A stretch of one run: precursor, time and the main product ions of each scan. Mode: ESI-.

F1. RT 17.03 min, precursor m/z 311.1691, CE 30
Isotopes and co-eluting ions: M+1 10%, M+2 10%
85.0906 : 41
92.9276 : 35
101.0975 : 35
103.9186 : 105
152.9531 : 43
174.9554 : 99
183.0118 : 59
199.8716 : 90
311.1687 : 999

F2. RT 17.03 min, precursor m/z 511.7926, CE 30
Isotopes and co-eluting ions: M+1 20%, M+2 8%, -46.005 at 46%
51.0448 : 560
55.9003 : 632
78.9533 : 694
129.1281 : 869
146.9369 : 999
155.1685 : 661
190.9279 : 929
217.9355 : 647
223.0967 : 711

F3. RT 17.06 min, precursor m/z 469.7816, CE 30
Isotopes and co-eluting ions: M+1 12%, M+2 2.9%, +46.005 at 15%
65.9423 : 720
76.0123 : 999
77.9672 : 684
83.9834 : 623
92.9918 : 751
182.1918 : 739
224.7901 : 895
271.2072 : 828
272.3398 : 870
337.0063 : 782
395.0013 : 842

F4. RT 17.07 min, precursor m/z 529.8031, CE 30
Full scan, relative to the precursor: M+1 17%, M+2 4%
95.0785 : 895
148.0348 : 818
151.8351 : 879
234.1228 : 938
269.1706 : 999

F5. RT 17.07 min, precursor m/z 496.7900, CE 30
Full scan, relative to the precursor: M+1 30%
61.9869 : 586
63.3931 : 173
67.4941 : 203
91.5745 : 999
93.4360 : 188
107.6390 : 228
146.9365 : 230
204.5270 : 254
221.4254 : 229
249.6597 : 267

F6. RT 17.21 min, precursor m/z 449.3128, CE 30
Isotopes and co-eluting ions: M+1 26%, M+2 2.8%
61.9868 : 999
117.9716 : 837
150.9139 : 927
190.0971 : 993
224.7515 : 905
279.6983 : 834
411.4709 : 892

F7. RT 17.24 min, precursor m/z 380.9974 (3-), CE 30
79.6842 : 292
86.3445 : 290
91.5716 : 420
91.5768 : 999
103.9185 : 398
118.3347 : 313
139.0230 : 307
146.9601 : 457
174.9552 : 516
180.9885 : 374
229.5436 : 349
258.2338 : 309
340.1638 : 386
530.6912 : 379
753.7137 : 379
984.8616 : 423
1025.8373 : 371

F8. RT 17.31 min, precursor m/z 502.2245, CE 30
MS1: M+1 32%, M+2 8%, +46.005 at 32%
71.0416 : 193
96.9580 : 351
102.9078 : 218
121.0239 : 223
255.2322 : 999
355.1962 : 279
502.2273 : 398

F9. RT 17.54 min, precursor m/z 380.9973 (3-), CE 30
88.0513 : 503
88.8408 : 436
91.5717 : 999
91.5767 : 939
95.5127 : 482
130.9920 : 532
139.8500 : 506
174.9548 : 962
203.5442 : 534
230.9847 : 577
235.9257 : 580
380.9917 : 899
438.6300 : 636
1015.7175 : 639

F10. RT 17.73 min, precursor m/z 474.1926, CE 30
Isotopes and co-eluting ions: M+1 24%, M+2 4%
87.9240 : 83
103.9188 : 381
104.9267 : 258
123.9453 : 73
146.9738 : 276
190.9640 : 999
222.9541 : 168
255.2328 : 611
256.2371 : 90
313.1836 : 777
314.1862 : 156
343.1574 : 196
355.1959 : 74
357.1737 : 617
358.1775 : 122
401.1637 : 423
402.1664 : 84
474.1925 : 323

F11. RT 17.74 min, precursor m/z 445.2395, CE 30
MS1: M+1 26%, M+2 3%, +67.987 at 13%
55.0535 : 33
55.9958 : 25
59.9445 : 31
101.0173 : 148
122.0634 : 34
125.0356 : 37
126.0199 : 31
145.0074 : 679
188.9976 : 999
203.8611 : 34
255.2337 : 41
296.1544 : 41
355.2439 : 46
365.0251 : 33
415.2270 : 53
445.2393 : 888

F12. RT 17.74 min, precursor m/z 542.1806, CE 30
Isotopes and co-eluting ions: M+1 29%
69.9892 : 131
82.0841 : 159
85.0194 : 126
103.9187 : 287
142.0910 : 141
146.9734 : 350
190.9644 : 999
222.8939 : 143
222.9539 : 232
255.2333 : 223
313.1835 : 840
341.3232 : 154
343.1531 : 197
357.1725 : 642
401.1636 : 364
474.1898 : 753
475.1969 : 205
482.0931 : 210

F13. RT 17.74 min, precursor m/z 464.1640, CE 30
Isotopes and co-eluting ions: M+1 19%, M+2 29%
71.0561 : 69
79.9315 : 59
99.9242 : 85
103.9189 : 140
122.8929 : 202
148.9086 : 101
178.9191 : 88
180.9349 : 546
255.2346 : 109
283.8009 : 103
324.0958 : 87
347.1444 : 999
348.1478 : 147
391.1350 : 211
464.1651 : 246

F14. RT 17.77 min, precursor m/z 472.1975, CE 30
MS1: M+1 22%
75.0330 : 110
101.9232 : 358
108.8425 : 103
144.9783 : 219
188.9688 : 999
247.1016 : 133
255.2322 : 578
306.7811 : 130
311.1870 : 755
355.1773 : 649
399.1692 : 198
472.1956 : 245

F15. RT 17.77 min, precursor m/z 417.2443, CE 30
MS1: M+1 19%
50.9227 : 72
117.0123 : 602
136.0088 : 88
161.0023 : 999
170.0517 : 120
341.1977 : 111
352.0166 : 94
417.2436 : 840

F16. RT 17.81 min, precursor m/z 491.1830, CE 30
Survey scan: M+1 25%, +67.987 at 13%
61.9870 : 553
100.0874 : 163
103.9188 : 999
104.9261 : 160
333.3929 : 209
418.1542 : 460

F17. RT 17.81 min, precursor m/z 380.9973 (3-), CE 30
79.8639 : 509
84.1972 : 491
91.5720 : 968
91.5781 : 999
94.2920 : 485
98.0629 : 530
116.4592 : 486
130.9908 : 957
136.2754 : 494
152.4571 : 505
180.9885 : 908
230.9855 : 771
258.4789 : 690
290.1100 : 596
300.4743 : 597
313.0953 : 555
327.2116 : 611
448.3421 : 604

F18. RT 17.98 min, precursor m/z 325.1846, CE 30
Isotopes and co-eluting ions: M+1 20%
134.9864 : 56
156.8040 : 47
210.9500 : 100
212.8783 : 70
279.8569 : 74
325.1844 : 999

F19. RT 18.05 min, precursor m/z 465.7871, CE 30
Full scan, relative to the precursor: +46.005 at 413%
54.0127 : 165
57.7505 : 202
59.4066 : 184
91.5749 : 999
92.6249 : 185
128.6869 : 224
200.1806 : 264
245.9880 : 227

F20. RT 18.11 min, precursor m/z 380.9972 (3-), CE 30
91.5772 : 958
101.3989 : 365
103.9187 : 520
120.0410 : 458
144.2640 : 438
154.9942 : 415
172.6099 : 395
174.9557 : 999
180.9895 : 523
211.1182 : 420
230.9865 : 662
419.7666 : 467
481.4067 : 493
496.0327 : 411
550.6888 : 498
830.7924 : 492
1072.8228 : 455
1137.4119 : 478

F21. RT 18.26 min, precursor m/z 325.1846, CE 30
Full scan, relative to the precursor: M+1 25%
52.0738 : 38
52.9977 : 38
60.0039 : 39
70.0786 : 36
146.9595 : 63
155.9779 : 44
193.8593 : 46
210.9487 : 64
279.8579 : 53
325.1844 : 999

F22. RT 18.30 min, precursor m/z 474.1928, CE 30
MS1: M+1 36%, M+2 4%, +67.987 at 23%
103.9189 : 397
104.9266 : 184
146.9734 : 352
180.9884 : 170
190.9639 : 937
222.9545 : 327
230.9873 : 255
255.2332 : 886
256.2367 : 178
274.2614 : 169
313.1831 : 999
314.1867 : 247
343.1569 : 329
349.8740 : 152
357.1737 : 865
401.1633 : 488
430.9904 : 234
474.1930 : 239

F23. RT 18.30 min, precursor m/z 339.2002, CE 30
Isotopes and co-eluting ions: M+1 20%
102.9473 : 96
110.9445 : 41
138.0156 : 56
146.9371 : 175
219.8119 : 46
221.2187 : 46
279.9964 : 47
339.2000 : 999

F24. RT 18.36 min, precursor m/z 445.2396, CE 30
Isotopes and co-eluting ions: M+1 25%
67.0854 : 44
83.1176 : 49
101.0175 : 98
145.0073 : 562
188.9977 : 999
335.6957 : 55
399.2865 : 53
402.6576 : 71
415.2288 : 113
440.0406 : 61
445.2394 : 807

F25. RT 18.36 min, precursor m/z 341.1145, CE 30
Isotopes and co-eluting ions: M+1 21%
91.0386 : 999
102.9476 : 508
120.8644 : 560
249.0668 : 697
254.0820 : 571

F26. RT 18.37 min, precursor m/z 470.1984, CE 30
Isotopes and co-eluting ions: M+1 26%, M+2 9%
62.0304 : 90
99.9242 : 316
116.9273 : 199
185.9620 : 999
255.2339 : 529
380.6839 : 110
426.2077 : 237

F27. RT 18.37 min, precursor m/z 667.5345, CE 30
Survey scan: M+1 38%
64.8971 : 22
143.8893 : 24
155.8894 : 23
159.0087 : 25
255.2327 : 999
256.2358 : 133
309.3867 : 27
386.3096 : 26
388.7283 : 26
451.6851 : 26
667.5358 : 120

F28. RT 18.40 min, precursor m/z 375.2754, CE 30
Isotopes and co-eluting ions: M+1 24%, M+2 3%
59.3682 : 413
70.1856 : 372
91.5735 : 999
126.4597 : 471
157.9810 : 480
197.1753 : 477
216.4904 : 438

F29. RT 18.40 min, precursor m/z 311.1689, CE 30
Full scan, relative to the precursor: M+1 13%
79.9219 : 41
109.8610 : 45
183.0111 : 125
311.1685 : 999

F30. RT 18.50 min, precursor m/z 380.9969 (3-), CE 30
91.5736 : 999
91.5784 : 677
93.9636 : 511
109.3633 : 460
177.8529 : 495
180.9875 : 779
245.3776 : 491
265.0409 : 524
306.5264 : 617
316.3783 : 500
612.7061 : 544
624.7915 : 477

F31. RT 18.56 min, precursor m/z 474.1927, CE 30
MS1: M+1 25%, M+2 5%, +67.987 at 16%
103.9188 : 405
104.9264 : 273
146.9737 : 434
180.9877 : 197
190.9634 : 836
222.9542 : 186
255.2332 : 697
256.2353 : 98
313.1832 : 999
314.1864 : 133
343.1567 : 208
357.1736 : 754
358.1735 : 110
401.1629 : 373
402.1652 : 123
410.9871 : 143
430.9919 : 144
474.1897 : 264

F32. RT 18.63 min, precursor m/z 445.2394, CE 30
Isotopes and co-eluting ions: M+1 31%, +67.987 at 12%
63.9152 : 91
68.9801 : 106
77.8970 : 109
96.0897 : 109
97.1020 : 110
145.0076 : 685
188.9973 : 895
342.3969 : 126
398.1273 : 136
408.3664 : 127
445.2391 : 999

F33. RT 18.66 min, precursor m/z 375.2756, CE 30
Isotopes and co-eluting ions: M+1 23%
71.3216 : 378
79.5494 : 328
80.2093 : 361
81.9518 : 393
84.9556 : 324
91.5735 : 999
93.7449 : 354
275.6344 : 362

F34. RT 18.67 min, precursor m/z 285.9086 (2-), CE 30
76.9687 : 27
91.5764 : 48
113.6403 : 23
148.8994 : 25
166.9096 : 82
169.1669 : 23
181.8969 : 195
182.9041 : 31
183.9123 : 999
184.9124 : 48
194.9976 : 27
195.9116 : 36
201.9226 : 75
239.9031 : 65
257.9138 : 199
355.0452 : 24
413.2378 : 32
439.4712 : 28

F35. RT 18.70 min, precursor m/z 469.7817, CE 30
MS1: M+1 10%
52.3712 : 171
63.8442 : 183
84.8197 : 210
91.5747 : 999
91.5798 : 220
98.6362 : 209
137.2245 : 261
158.5764 : 211
232.4973 : 260
333.8776 : 236

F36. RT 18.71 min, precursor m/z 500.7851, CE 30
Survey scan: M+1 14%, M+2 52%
50.8107 : 527
73.0064 : 690
85.5281 : 659
91.5724 : 909
91.5774 : 999
118.4488 : 628
128.2492 : 605
174.0811 : 632
183.8399 : 607

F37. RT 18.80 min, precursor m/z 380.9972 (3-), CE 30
84.0054 : 331
91.5766 : 678
132.4832 : 367
146.9606 : 554
174.9552 : 999
180.9883 : 510
230.9856 : 477
234.8793 : 345
268.1901 : 419
380.9938 : 416
1087.8729 : 414

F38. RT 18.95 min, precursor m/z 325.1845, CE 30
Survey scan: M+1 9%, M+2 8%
96.0804 : 45
146.9601 : 51
163.7942 : 41
170.0008 : 41
183.0099 : 48
212.8789 : 61
257.8098 : 51
261.8891 : 52
279.8558 : 144
325.1843 : 999

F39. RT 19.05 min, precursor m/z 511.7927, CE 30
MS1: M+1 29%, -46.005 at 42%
122.9899 : 658
146.9370 : 999
394.2682 : 954
467.8921 : 732

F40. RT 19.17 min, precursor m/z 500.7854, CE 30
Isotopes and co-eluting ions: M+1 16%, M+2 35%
68.2765 : 389
75.7664 : 410
91.5724 : 999
91.5781 : 829
92.3635 : 433
146.9374 : 716
159.6198 : 452
272.9813 : 466
310.0901 : 568

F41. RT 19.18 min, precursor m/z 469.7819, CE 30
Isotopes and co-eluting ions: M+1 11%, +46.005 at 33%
56.0188 : 637
57.0806 : 643
103.9183 : 798
165.8936 : 769
182.9779 : 836
229.0471 : 837
307.2170 : 955
365.1126 : 999
417.8828 : 988

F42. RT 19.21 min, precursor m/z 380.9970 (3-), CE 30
84.4992 : 360
91.5728 : 999
91.5777 : 537
146.9374 : 664
146.9601 : 490
174.9552 : 881
194.6422 : 452
210.8451 : 409
271.2539 : 462
284.0556 : 438
380.9983 : 677
424.4837 : 476
481.7936 : 591
638.4940 : 501
971.4786 : 466
1056.1654 : 543

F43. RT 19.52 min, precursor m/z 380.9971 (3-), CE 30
82.9359 : 280
85.4742 : 276
86.4648 : 315
91.5740 : 999
99.0769 : 336
115.1478 : 360
153.5660 : 335
174.9549 : 737
180.9884 : 623
325.5612 : 332
701.5072 : 370
726.5846 : 472
793.0383 : 422
963.2632 : 366

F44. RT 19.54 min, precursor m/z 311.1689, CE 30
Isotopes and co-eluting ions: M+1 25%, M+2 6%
82.0883 : 37
174.9552 : 96
183.0114 : 112
214.1563 : 40
311.1686 : 999

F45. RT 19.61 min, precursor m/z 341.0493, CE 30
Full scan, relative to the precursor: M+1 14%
123.8872 : 137
137.0078 : 160
207.0641 : 153
223.0580 : 201
239.0549 : 224
246.0196 : 190
251.0530 : 397
267.0478 : 365
295.0425 : 552
312.0347 : 167
313.0544 : 999
317.7536 : 167

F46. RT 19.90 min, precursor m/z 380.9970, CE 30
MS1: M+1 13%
61.0111 : 764
146.9602 : 930
147.1694 : 999
179.0846 : 990
181.8960 : 819
276.8926 : 989
327.3395 : 913

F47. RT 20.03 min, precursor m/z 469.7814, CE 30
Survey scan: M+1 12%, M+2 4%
59.9114 : 664
178.9351 : 778
258.2693 : 796
290.3372 : 723
350.2982 : 999

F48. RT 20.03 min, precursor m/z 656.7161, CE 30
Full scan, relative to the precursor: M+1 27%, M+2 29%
50.9479 : 809
55.0765 : 999
116.1048 : 982
144.0152 : 985
220.2112 : 883

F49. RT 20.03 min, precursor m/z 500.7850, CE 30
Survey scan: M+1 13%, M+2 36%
50.0114 : 201
51.8918 : 230
77.3088 : 276
91.5712 : 532
91.5773 : 999
96.3294 : 253
103.9185 : 330
145.3512 : 271
190.9635 : 338
210.2896 : 346
238.3134 : 301
403.5876 : 300

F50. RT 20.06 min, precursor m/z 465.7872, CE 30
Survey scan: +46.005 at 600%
52.3751 : 300
60.2310 : 319
62.8405 : 298
63.6617 : 349
82.0833 : 341
83.6032 : 334
85.1229 : 345
88.5874 : 342
91.5719 : 638
91.5777 : 999
151.7383 : 389
174.9546 : 427
419.4668 : 404

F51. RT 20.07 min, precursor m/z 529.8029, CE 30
72.6704 : 400
73.1308 : 442
78.4169 : 456
88.2591 : 521
91.5744 : 999
91.5789 : 505
99.3194 : 508
174.3519 : 443
193.3441 : 501
218.6490 : 504
277.6991 : 453
288.4778 : 569
329.8361 : 531
336.4458 : 599

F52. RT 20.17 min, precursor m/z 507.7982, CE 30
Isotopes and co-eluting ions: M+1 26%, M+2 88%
57.8840 : 399
58.8568 : 404
66.2109 : 477
91.5736 : 999
91.5785 : 605
147.9480 : 456
206.3076 : 550

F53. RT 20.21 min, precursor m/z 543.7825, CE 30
481.3941 : 999

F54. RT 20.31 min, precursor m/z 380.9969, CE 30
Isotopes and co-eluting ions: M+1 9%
65.0337 : 728
136.0674 : 908
146.9600 : 928
334.9511 : 966
359.1274 : 999
367.2502 : 921

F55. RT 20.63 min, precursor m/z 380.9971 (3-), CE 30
91.5724 : 999
91.5782 : 727
109.4493 : 561
146.9380 : 425
146.9598 : 510
154.7862 : 449
181.0346 : 503
531.7342 : 545
662.3175 : 548

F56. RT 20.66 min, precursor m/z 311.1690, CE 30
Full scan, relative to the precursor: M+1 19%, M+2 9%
136.0600 : 43
146.9601 : 56
174.9546 : 64
198.0083 : 43
208.2418 : 46
311.1686 : 999

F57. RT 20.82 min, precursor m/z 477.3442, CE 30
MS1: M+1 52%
51.4208 : 239
90.7952 : 211
91.5763 : 999
110.2638 : 224
110.4681 : 195
116.6836 : 211
134.3231 : 225
223.6028 : 234
232.4104 : 215
365.2648 : 244
386.0803 : 245
411.4849 : 286

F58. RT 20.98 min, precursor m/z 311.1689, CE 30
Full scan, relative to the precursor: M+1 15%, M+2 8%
158.9760 : 42
174.9542 : 58
183.0111 : 79
311.1685 : 999

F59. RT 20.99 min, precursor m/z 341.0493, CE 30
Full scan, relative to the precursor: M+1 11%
56.0229 : 118
91.0383 : 165
101.0990 : 155
105.8568 : 148
146.9374 : 206
207.0625 : 186
209.7959 : 156
223.0582 : 245
249.0673 : 201
251.0532 : 338
267.0479 : 421
295.0423 : 446
313.0538 : 999

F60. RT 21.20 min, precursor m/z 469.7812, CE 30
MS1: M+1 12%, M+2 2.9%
95.9605 : 795
161.0592 : 745
228.0112 : 749
256.2079 : 999
257.7780 : 739
305.7314 : 811
386.7060 : 764
394.3911 : 761

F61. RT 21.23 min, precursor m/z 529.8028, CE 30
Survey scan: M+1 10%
91.9696 : 753
112.1525 : 664
135.0632 : 815
135.0741 : 893
270.9408 : 833
348.1946 : 875
436.4457 : 999
444.4148 : 985

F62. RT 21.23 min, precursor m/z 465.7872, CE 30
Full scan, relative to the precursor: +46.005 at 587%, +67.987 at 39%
91.5736 : 999
129.2034 : 253
134.8412 : 274
150.3262 : 314
162.1078 : 299

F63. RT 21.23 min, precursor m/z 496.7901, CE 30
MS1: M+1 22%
61.9870 : 999
81.0755 : 626
136.0997 : 807
214.9814 : 677

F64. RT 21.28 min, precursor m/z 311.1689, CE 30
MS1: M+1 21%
57.9605 : 33
76.0525 : 30
103.9192 : 43
119.9764 : 38
130.9823 : 44
158.9768 : 41
173.8086 : 38
174.9555 : 109
183.0114 : 106
184.0132 : 37
246.0270 : 41
311.1688 : 999

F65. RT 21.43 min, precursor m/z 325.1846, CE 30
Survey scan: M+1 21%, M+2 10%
61.8938 : 33
106.8448 : 40
146.9603 : 65
174.9552 : 49
210.9482 : 60
212.2372 : 49
240.8171 : 44
279.8569 : 101
325.1841 : 999

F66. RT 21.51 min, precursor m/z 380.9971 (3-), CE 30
86.4387 : 531
91.5729 : 999
91.5789 : 887
110.0770 : 417
113.6553 : 489
120.6928 : 372
143.4652 : 420
239.8699 : 439
273.6843 : 438
409.3959 : 480
574.9628 : 549
882.9932 : 548
994.2051 : 570

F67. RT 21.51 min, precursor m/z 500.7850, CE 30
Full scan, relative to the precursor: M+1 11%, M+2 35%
141.9244 : 920
184.1778 : 993
193.8020 : 999
456.0200 : 921

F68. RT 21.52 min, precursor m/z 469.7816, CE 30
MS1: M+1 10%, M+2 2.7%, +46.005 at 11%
121.8336 : 819
274.8698 : 889
393.9916 : 819
428.0395 : 999
461.9214 : 900

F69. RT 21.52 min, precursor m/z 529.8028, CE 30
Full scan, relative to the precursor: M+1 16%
51.6900 : 163
57.5905 : 210
69.7675 : 233
91.5762 : 999
101.8107 : 230
125.3448 : 198
152.6103 : 272
153.7423 : 226
354.5417 : 222

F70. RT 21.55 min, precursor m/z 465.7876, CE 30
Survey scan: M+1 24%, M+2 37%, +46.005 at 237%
67.9752 : 695
103.9183 : 830
377.3818 : 902
447.3004 : 999

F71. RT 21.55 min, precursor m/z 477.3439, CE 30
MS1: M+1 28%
50.2697 : 374
52.2843 : 370
54.0261 : 296
57.3898 : 332
76.5294 : 382
91.5752 : 999
91.7520 : 379
155.5115 : 461
177.9652 : 471
214.2861 : 436

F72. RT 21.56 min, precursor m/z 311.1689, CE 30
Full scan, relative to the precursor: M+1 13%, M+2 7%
58.9236 : 35
58.9871 : 34
174.9554 : 52
181.9874 : 45
183.0103 : 52
222.1237 : 40
223.0741 : 40
311.1689 : 999

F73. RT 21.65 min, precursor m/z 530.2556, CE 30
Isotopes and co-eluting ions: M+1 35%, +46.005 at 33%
60.9670 : 376
96.9587 : 970
104.9275 : 423
142.8685 : 405
283.2636 : 996
364.1654 : 431
383.2239 : 528
387.8339 : 374
486.2644 : 999
530.2533 : 889

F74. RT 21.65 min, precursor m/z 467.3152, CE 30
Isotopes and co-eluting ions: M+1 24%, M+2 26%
77.1710 : 194
91.5747 : 999
99.3507 : 200
151.0457 : 222
209.5160 : 231
264.8771 : 247
421.7727 : 257

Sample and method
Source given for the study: Reticulitermes speratus
MS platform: Q Exactive
Sample: tissue: Queen food; isolate: QF_MT552; organism: Reticulitermes speratus
